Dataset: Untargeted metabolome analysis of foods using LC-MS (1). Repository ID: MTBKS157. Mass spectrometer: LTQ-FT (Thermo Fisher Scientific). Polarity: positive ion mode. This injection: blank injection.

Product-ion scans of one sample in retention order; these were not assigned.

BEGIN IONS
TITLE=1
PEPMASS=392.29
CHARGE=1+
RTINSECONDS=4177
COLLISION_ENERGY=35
375.08 441
374.19 999
350.90 215
347.12 354
343.28 247
341.43 91
288.11 113
279.72 270
274.79 91
259.69 127
257.15 103
233.34 300
166.96 329
156.86 124
151.00 112
150.03 103
148.91 285
138.26 87
END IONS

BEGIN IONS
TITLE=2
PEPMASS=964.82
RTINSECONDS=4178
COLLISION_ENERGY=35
965.04 163
763.31 639
743.39 999
END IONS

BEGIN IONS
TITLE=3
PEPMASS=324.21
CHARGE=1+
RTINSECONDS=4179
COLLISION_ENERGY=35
268.23 999
212.12 46
END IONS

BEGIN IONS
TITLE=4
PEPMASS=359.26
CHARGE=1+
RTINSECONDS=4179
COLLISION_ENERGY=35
341.32 999
313.04 24
287.18 21
275.01 43
265.54 88
255.31 21
251.35 71
247.26 32
245.15 33
187.01 71
109.02 55
END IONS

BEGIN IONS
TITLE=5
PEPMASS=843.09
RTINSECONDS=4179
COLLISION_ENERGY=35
836.81 372
819.44 213
781.33 999
673.24 202
660.35 591
394.23 267
END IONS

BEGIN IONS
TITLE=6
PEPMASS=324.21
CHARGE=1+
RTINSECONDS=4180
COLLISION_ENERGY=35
268.22 999
END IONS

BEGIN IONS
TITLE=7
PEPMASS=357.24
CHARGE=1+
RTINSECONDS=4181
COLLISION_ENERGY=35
342.25 72
341.28 999
323.19 54
315.50 30
313.25 82
296.03 47
284.82 63
265.20 156
251.62 37
250.92 34
247.41 185
245.22 88
236.04 51
163.28 32
155.45 57
152.91 90
148.83 34
123.30 28
END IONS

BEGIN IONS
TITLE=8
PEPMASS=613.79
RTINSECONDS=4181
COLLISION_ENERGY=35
595.14 494
588.40 390
578.47 999
576.75 186
559.65 154
552.96 170
551.13 245
546.48 258
518.72 74
469.44 92
467.13 64
371.35 123
329.49 416
172.47 135
END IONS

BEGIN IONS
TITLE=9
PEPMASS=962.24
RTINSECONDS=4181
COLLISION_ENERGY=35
962.53 249
944.85 300
943.66 999
395.56 150
END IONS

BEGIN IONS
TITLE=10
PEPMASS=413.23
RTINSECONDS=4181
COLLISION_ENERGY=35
395.32 999
377.38 68
357.34 69
355.25 47
353.35 66
341.53 55
327.09 48
325.26 141
311.27 188
296.36 93
283.15 55
269.21 136
262.05 109
255.15 87
243.25 61
227.20 53
222.50 47
178.16 48
END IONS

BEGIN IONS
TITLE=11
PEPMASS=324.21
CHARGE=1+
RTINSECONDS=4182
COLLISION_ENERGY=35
268.20 999
212.14 25
END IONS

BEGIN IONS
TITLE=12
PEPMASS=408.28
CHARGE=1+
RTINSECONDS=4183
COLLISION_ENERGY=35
391.26 999
390.56 301
379.90 198
377.47 258
366.88 345
364.72 187
355.29 245
337.41 569
313.27 127
296.29 177
271.30 108
265.26 149
257.41 208
247.36 234
225.01 136
215.21 155
156.98 149
152.82 297
END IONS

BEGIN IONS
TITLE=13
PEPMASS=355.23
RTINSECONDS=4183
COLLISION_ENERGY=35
337.95 34
337.28 999
327.46 44
319.26 96
313.82 309
297.29 89
295.12 21
261.06 40
249.32 61
243.53 21
239.24 39
225.14 43
223.23 56
211.16 39
174.56 31
129.19 30
123.01 27
END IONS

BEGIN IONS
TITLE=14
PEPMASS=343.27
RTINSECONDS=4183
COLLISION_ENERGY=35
325.23 999
307.49 25
END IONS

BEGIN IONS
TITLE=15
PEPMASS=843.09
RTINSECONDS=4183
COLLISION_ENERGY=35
583.33 999
250.27 647
END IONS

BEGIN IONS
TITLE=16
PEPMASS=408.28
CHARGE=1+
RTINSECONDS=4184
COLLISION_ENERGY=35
391.19 468
390.33 999
373.28 198
362.40 103
355.51 260
341.52 411
337.17 549
323.05 358
317.86 72
285.38 507
269.14 308
265.33 243
243.25 255
201.29 227
186.77 84
144.89 104
END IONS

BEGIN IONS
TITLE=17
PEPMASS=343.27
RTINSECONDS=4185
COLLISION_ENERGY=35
325.29 999
307.07 25
293.94 25
222.15 37
END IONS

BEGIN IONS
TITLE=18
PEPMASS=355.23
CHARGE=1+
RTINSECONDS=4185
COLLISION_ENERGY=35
346.60 40
337.29 999
327.26 39
319.32 52
313.83 229
229.05 25
197.17 26
173.28 40
161.05 25
144.98 34
END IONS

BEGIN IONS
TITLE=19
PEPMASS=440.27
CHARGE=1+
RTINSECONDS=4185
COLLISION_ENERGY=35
423.05 265
422.22 557
412.13 139
404.90 999
393.97 356
385.25 215
382.44 338
353.42 679
351.53 212
325.47 168
284.38 298
277.33 155
272.27 518
266.19 207
206.85 167
192.86 161
185.01 141
163.07 199
END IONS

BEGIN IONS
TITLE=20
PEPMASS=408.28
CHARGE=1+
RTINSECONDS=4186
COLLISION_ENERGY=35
391.35 999
390.65 999
378.63 484
341.34 258
255.38 402
228.05 188
150.96 833
122.95 208
END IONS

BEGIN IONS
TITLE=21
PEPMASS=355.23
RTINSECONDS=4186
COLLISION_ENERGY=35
337.31 999
332.40 20
319.31 36
313.86 157
296.60 23
221.37 22
211.21 24
105.04 24
END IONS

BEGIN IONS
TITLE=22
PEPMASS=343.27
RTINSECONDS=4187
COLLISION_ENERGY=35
325.33 999
307.24 28
END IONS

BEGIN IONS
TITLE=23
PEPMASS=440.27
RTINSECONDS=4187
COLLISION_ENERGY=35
408.98 651
404.97 723
404.08 377
381.15 337
370.91 323
323.24 305
313.51 306
307.25 258
275.31 225
255.42 324
241.32 793
237.15 811
187.09 588
184.93 999
179.35 354
155.18 341
151.43 287
145.00 243
END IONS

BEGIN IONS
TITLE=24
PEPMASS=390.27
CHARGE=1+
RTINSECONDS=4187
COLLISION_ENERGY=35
381.52 60
373.50 168
372.89 319
358.96 137
355.15 850
349.20 37
341.24 999
327.31 82
307.74 45
297.98 74
260.27 40
222.24 70
219.89 35
211.35 36
191.01 48
169.35 61
161.17 41
137.07 40
END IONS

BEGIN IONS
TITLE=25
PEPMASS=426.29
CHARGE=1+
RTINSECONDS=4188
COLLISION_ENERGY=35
408.88 192
408.01 999
391.07 136
390.31 71
388.46 179
376.99 81
366.14 60
296.32 163
265.76 45
257.32 204
255.50 66
249.35 160
234.22 121
225.38 153
195.04 92
176.19 81
170.75 51
135.21 77
END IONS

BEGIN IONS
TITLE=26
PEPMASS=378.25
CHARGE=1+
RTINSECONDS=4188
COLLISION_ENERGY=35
360.97 999
359.77 105
343.13 299
342.47 228
337.17 73
313.33 97
288.95 76
233.20 73
215.56 90
208.81 73
197.32 87
154.96 122
145.08 75
143.09 125
136.86 68
127.07 70
122.94 153
121.27 138
END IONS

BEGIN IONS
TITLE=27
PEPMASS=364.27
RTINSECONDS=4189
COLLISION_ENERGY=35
346.96 622
346.16 999
340.91 164
329.21 117
328.39 329
295.23 121
293.25 184
277.36 334
259.36 309
249.17 172
241.34 147
222.95 190
206.05 96
191.44 99
177.03 235
169.28 183
147.20 96
109.05 168
END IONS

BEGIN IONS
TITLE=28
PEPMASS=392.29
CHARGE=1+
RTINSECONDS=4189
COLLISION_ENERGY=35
374.99 143
374.30 582
356.52 321
342.69 999
325.21 853
305.15 150
303.23 393
284.07 227
283.11 294
279.69 250
278.79 730
261.31 154
208.22 343
179.27 163
166.95 239
155.12 393
149.30 834
113.96 363
END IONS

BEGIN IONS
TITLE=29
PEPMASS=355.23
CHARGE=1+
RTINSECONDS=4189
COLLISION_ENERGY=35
340.24 27
339.30 999
321.23 184
311.00 52
285.38 45
278.89 94
259.11 21
245.09 30
243.28 42
203.07 29
196.98 20
135.18 26
END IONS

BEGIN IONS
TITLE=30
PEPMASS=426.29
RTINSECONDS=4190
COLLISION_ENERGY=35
409.07 608
407.91 999
405.92 301
395.17 198
391.01 137
384.20 208
381.72 160
380.16 101
377.23 169
367.35 204
340.02 98
289.26 94
283.38 92
258.32 93
220.19 110
218.28 209
181.94 108
171.37 246
END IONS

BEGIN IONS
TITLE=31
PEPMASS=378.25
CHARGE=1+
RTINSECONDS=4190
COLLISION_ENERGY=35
361.00 999
360.32 195
343.24 242
309.13 177
306.31 298
285.17 97
279.95 136
275.51 87
269.24 295
197.15 144
195.01 604
192.97 165
175.09 139
157.04 210
155.31 174
147.18 208
144.66 144
118.97 95
END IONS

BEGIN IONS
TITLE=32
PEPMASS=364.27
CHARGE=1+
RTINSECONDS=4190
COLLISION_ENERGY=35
354.42 237
347.02 389
346.18 999
329.46 131
328.63 646
307.28 213
286.78 375
277.28 189
263.30 201
240.83 291
209.12 134
191.38 127
171.16 180
152.83 226
149.08 156
145.22 154
125.08 317
116.87 156
END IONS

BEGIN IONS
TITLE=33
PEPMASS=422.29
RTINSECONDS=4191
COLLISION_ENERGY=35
405.17 512
404.54 480
387.07 224
383.92 135
355.28 227
337.39 999
311.21 190
297.42 217
285.23 341
283.29 97
279.07 155
265.27 92
261.33 93
235.01 127
216.37 100
174.93 115
159.00 162
141.20 101
END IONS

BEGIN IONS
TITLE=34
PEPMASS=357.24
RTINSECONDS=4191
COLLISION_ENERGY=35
339.39 999
329.22 20
321.29 71
316.03 35
297.37 23
263.03 72
245.09 24
243.24 42
213.18 41
146.98 33
END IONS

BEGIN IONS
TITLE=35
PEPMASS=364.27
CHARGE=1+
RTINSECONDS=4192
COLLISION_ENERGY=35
346.99 506
346.21 999
343.20 184
332.88 162
320.18 150
311.15 309
295.20 263
285.36 159
277.12 282
265.04 132
251.27 192
249.91 179
219.28 155
196.14 128
187.16 134
175.13 255
147.11 157
112.96 151
END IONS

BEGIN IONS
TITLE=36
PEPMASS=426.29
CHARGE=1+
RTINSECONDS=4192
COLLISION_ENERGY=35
416.69 168
409.35 840
408.20 752
395.87 112
391.34 195
381.08 999
379.44 169
377.32 78
339.17 316
338.34 61
334.95 303
267.39 173
245.59 273
165.32 306
125.15 82
END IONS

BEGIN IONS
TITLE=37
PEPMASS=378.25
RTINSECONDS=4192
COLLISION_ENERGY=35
363.16 389
361.35 434
360.64 454
359.87 802
342.98 999
341.89 185
319.22 320
313.01 171
291.06 125
225.09 90
216.09 175
179.23 260
166.78 241
161.20 122
147.07 203
141.22 182
117.11 298
115.21 166
END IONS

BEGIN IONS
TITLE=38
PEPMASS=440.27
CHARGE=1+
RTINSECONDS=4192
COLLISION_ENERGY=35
423.44 234
422.11 999
404.98 199
396.49 117
395.41 207
386.65 151
377.60 295
373.42 157
353.13 160
351.17 126
324.60 259
277.06 121
265.27 215
219.45 174
184.92 133
175.31 199
135.06 213
131.11 126
END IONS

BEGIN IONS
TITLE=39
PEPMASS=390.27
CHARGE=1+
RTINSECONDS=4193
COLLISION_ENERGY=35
373.15 469
372.25 188
359.15 134
355.25 639
354.61 103
348.49 40
341.40 999
337.01 57
326.99 60
323.30 53
320.09 57
316.25 46
313.19 48
287.61 39
284.19 50
255.24 90
124.96 49
111.07 37
END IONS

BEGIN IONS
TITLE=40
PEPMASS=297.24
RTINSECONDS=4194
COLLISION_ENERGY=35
279.15 999
268.99 33
264.09 27
261.05 162
257.21 44
227.30 26
224.99 40
196.96 20
177.15 45
157.43 21
123.02 27
END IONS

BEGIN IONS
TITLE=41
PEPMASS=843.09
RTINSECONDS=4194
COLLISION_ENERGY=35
833.82 491
825.29 999
824.67 124
739.43 619
688.44 122
581.43 504
450.49 325
253.04 111
END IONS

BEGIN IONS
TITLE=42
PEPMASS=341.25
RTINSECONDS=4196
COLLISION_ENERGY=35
341.15 24
323.28 999
305.31 28
295.14 25
247.31 48
121.05 40
END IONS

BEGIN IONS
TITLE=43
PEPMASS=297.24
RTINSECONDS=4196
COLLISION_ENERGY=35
279.23 999
261.25 111
259.26 23
257.06 39
251.43 23
239.17 40
238.39 45
237.06 36
219.34 41
212.94 24
209.18 29
199.45 26
196.94 78
191.13 32
183.18 37
174.79 36
138.93 23
109.17 26
END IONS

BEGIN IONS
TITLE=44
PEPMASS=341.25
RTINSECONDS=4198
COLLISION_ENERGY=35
323.34 999
305.26 67
299.24 30
275.27 20
247.50 22
210.98 37
161.03 52
158.99 23
END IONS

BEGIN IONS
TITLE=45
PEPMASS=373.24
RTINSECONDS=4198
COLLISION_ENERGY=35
364.21 37
355.33 999
354.63 48
341.14 36
337.28 189
329.46 84
328.05 50
327.33 69
323.10 56
311.43 53
294.02 47
281.37 212
279.33 137
271.06 55
261.30 61
173.05 92
145.13 35
139.70 61
END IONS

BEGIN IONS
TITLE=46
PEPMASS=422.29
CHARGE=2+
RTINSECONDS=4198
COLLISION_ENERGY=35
405.05 649
403.99 599
387.24 624
386.23 504
373.35 782
357.58 252
355.47 296
337.19 999
319.33 309
283.06 366
281.07 258
279.23 399
271.04 389
265.25 520
257.28 321
243.23 257
241.14 316
224.95 385
END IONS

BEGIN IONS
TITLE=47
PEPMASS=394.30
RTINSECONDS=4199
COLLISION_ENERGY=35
377.21 999
376.29 557
363.30 104
358.30 59
329.03 125
309.05 100
296.27 66
285.29 87
278.23 40
268.36 129
239.03 48
211.31 64
193.13 94
168.40 50
151.17 65
146.97 54
145.99 76
139.06 66
END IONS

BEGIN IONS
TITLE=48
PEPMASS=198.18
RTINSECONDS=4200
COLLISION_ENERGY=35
186.31 400
180.15 345
167.02 318
154.90 288
138.93 528
136.66 220
134.62 699
128.15 999
124.84 298
121.04 769
113.89 228
110.90 275
96.96 558
95.05 590
93.03 518
83.09 535
81.01 592
68.82 478
END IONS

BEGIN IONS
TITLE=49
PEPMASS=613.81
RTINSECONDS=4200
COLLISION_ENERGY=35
596.49 192
595.59 999
578.57 512
561.05 288
543.15 198
540.67 595
526.56 211
523.75 260
490.22 153
467.91 466
455.23 711
413.42 261
330.23 699
314.02 261
197.93 398
END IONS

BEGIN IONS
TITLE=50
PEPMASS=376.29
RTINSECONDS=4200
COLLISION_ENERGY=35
358.90 667
344.98 524
341.29 999
340.34 369
332.28 195
326.88 186
324.86 156
291.43 110
285.24 156
263.22 109
233.35 120
226.57 248
225.19 210
208.92 110
203.29 123
169.02 142
156.74 184
133.04 128
END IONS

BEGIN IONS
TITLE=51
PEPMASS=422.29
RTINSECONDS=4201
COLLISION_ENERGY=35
405.06 586
404.17 432
391.22 242
387.28 268
380.27 191
373.62 231
369.30 400
355.18 237
351.09 238
337.25 999
297.30 280
285.32 296
279.23 401
271.07 295
265.34 267
166.99 255
155.16 274
131.25 209
END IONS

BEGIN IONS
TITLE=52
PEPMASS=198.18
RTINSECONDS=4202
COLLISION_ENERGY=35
180.22 366
163.09 385
127.83 572
125.12 213
124.05 285
121.16 293
110.90 427
110.09 166
109.09 212
100.03 403
97.02 999
94.98 167
93.07 193
85.17 334
82.96 660
81.07 167
70.89 277
68.85 820
END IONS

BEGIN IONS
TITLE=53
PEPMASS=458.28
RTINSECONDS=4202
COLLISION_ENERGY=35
441.26 572
440.49 374
422.33 84
416.54 221
413.18 186
412.34 999
408.98 484
407.34 95
400.14 219
397.51 81
381.29 202
370.38 130
342.48 383
314.21 74
311.80 129
308.53 111
299.34 115
214.94 73
END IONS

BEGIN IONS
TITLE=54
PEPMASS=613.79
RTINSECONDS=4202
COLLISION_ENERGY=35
596.29 999
595.10 471
585.29 395
566.93 412
553.39 813
515.45 518
437.27 182
415.19 270
367.33 297
363.23 620
331.08 627
END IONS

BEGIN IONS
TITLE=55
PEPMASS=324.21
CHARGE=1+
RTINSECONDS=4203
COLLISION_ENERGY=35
268.23 999
212.14 28
END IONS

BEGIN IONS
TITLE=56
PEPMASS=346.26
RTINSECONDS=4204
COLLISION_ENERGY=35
330.87 162
329.22 487
328.27 477
311.11 134
310.40 138
292.75 149
286.22 87
279.28 68
275.34 999
253.32 83
240.93 85
221.09 122
209.27 200
199.32 76
183.12 72
155.06 62
151.04 182
109.12 99
END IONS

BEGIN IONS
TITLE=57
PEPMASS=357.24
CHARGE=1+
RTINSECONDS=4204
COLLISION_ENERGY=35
342.08 49
341.35 999
330.07 61
323.87 31
323.21 77
321.32 30
316.17 49
315.09 25
313.13 94
274.95 41
265.30 54
264.17 51
255.41 20
251.23 235
247.39 67
231.16 25
165.22 31
144.46 21
END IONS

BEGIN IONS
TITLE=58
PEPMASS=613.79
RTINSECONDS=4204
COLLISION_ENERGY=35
613.97 925
596.34 953
595.13 108
569.50 282
536.35 223
527.11 338
519.32 999
495.01 395
458.16 188
428.56 373
421.49 240
411.30 385
369.07 349
367.48 323
348.16 203
342.05 192
295.99 370
281.33 322
END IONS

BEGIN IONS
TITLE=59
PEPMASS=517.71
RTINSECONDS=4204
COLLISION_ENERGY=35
500.69 345
499.06 266
468.96 799
380.57 969
343.02 220
298.62 999
269.39 169
END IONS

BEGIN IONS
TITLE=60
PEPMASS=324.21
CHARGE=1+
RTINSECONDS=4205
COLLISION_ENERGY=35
268.17 999
212.14 23
END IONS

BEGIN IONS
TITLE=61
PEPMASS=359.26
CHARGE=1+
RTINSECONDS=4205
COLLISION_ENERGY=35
341.27 999
337.01 21
323.39 257
312.82 21
310.57 40
308.90 31
302.85 63
247.50 53
233.37 42
223.03 50
209.46 57
134.87 94
END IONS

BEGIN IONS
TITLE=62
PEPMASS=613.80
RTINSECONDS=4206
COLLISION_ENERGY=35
595.98 233
567.10 962
553.40 632
459.76 184
434.03 389
429.52 999
415.30 417
411.07 413
397.36 574
371.14 326
266.37 679
263.54 168
END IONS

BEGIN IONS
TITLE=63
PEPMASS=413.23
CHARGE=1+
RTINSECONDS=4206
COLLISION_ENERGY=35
395.37 999
378.38 79
377.14 46
371.99 75
353.38 144
327.23 216
299.27 120
297.36 70
282.00 50
275.05 99
257.32 180
241.36 124
228.27 93
221.03 180
197.01 101
182.80 60
137.36 87
129.16 132
END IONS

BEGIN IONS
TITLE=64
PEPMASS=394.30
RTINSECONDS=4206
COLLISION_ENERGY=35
377.35 999
376.57 543
366.44 168
363.34 155
359.15 110
357.99 65
345.09 281
341.21 114
329.25 107
327.32 99
306.39 73
305.29 169
295.25 106
261.04 124
258.80 70
185.05 79
150.90 56
118.98 106
END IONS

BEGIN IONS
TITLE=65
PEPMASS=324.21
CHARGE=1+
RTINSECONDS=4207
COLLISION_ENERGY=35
268.20 999
212.18 25
END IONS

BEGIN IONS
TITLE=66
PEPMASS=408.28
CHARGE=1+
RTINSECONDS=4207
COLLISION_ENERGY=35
408.04 80
406.59 82
392.65 92
391.31 426
390.46 999
386.15 104
367.37 96
366.65 140
355.60 167
350.10 87
341.24 204
337.18 121
323.50 91
271.24 84
266.41 117
265.21 162
249.27 120
133.25 102
END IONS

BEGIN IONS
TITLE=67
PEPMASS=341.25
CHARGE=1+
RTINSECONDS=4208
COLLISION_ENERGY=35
325.34 999
307.32 32
269.40 48
247.10 24
END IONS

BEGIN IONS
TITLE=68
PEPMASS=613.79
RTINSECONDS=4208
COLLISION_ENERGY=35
596.53 617
595.39 999
576.91 75
567.56 122
559.11 84
555.30 146
551.93 384
522.26 169
508.31 420
439.09 304
367.12 234
293.06 277
END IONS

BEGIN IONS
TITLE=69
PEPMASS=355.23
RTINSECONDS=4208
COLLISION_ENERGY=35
337.29 999
331.82 54
326.96 22
319.28 66
313.76 318
309.38 37
297.16 27
273.06 31
266.85 23
263.39 32
238.41 21
224.88 56
197.03 20
158.73 24
END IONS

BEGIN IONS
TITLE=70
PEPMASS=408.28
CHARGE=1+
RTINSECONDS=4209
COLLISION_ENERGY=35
399.68 454
391.37 397
390.47 999
373.21 575
364.26 320
362.31 226
358.10 900
337.16 487
319.49 350
311.40 147
285.45 817
240.87 226
228.97 520
198.98 348
175.09 259
149.17 158
141.10 186
134.60 267
END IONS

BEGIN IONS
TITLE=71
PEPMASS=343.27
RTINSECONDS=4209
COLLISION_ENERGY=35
325.26 999
308.23 24
307.23 54
243.29 35
END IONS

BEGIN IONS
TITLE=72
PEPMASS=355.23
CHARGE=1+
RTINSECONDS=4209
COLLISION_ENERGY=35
337.30 999
331.68 38
327.24 27
319.16 76
317.27 39
313.90 260
277.48 20
263.26 30
261.21 29
243.21 31
END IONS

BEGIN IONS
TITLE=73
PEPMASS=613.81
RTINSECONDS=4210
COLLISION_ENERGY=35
596.28 525
595.56 185
578.63 158
569.02 925
567.48 561
542.26 232
525.73 726
513.68 741
493.52 410
449.53 520
448.70 132
425.47 225
415.12 999
369.55 671
351.20 961
345.66 534
END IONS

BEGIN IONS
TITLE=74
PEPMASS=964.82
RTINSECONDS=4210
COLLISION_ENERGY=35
927.49 532
899.91 999
883.43 211
543.57 418
340.68 470
END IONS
